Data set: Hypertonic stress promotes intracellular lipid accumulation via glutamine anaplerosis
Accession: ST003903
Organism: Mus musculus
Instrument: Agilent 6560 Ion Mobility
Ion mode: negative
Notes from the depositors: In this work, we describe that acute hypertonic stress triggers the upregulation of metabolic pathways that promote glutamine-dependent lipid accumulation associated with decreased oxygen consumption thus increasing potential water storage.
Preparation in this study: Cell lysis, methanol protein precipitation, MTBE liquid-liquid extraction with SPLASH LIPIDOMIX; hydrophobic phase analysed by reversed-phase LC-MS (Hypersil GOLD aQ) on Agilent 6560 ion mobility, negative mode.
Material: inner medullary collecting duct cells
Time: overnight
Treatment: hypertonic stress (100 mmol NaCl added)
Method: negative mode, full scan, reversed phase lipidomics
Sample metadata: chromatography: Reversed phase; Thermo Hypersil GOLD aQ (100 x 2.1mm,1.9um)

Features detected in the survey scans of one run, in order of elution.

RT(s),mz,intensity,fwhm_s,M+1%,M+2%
1260,215.1284,9.5e3,125,-,-
1260,214.9970,8.4e3,10,-,-
1263,305.0055,1.3e4,11,-,-
1263,253.0086,8.2e3,106,-,-
1264,391.0060,2.1e4,400,-,-
1265,353.0080,1.6e4,295,-,-
1266,226.9967,1.9e4,454,-,-
1267,523.0214,1.5e4,408,-,-
1267,369.0333,1.1e4,7,-,-
1267,260.9964,1.0e4,22,-,-
1267,207.0051,8.0e3,43,-,-
1268,535.0227,1.4e4,190,-,-
1268,336.9988,1.4e4,7,-,-
1268,265.0087,1.0e4,62,-,-
1269,299.1856,8.1e3,36,-,-
1271,403.0120,1.5e4,186,-,-
1271,299.1496,8.4e3,73,-,-
1272,325.1850,1.7e4,392,-,-
1272,251.0017,1.1e4,14,-,-
1273,154.9929,8.8e3,109,-,-
1274,273.0148,1.5e4,7,-,-
1274,240.9903,9.4e3,7,-,-
1275,369.0037,1.9e4,34,-,-
1275,212.9977,1.1e4,191,-,-
1276,304.9977,1.4e4,13,-,-
1276,294.9983,1.2e4,25,-,-
1277,271.0014,1.1e4,13,-,-
1277,357.1898,8.1e3,62,-,-
1277,116.9960,7.8e3,14,-,-
1278,230.9972,1.3e4,11,-,-
1279,214.9957,1.0e4,49,-,-
1279,1041.0675,1.0e4,387,-,-
1280,264.9911,1.3e4,10,-,-
1280,811.0489,1.3e4,451,-,-
1280,266.9879,1.2e4,13,-,-
1280,1027.0657,1.1e4,387,-,-
1280,127.0399,9.7e3,128,-,-
1280,257.1753,9.4e3,106,-,-
1280,166.9939,8.8e3,209,-,-
1281,241.0051,1.4e4,10,-,-
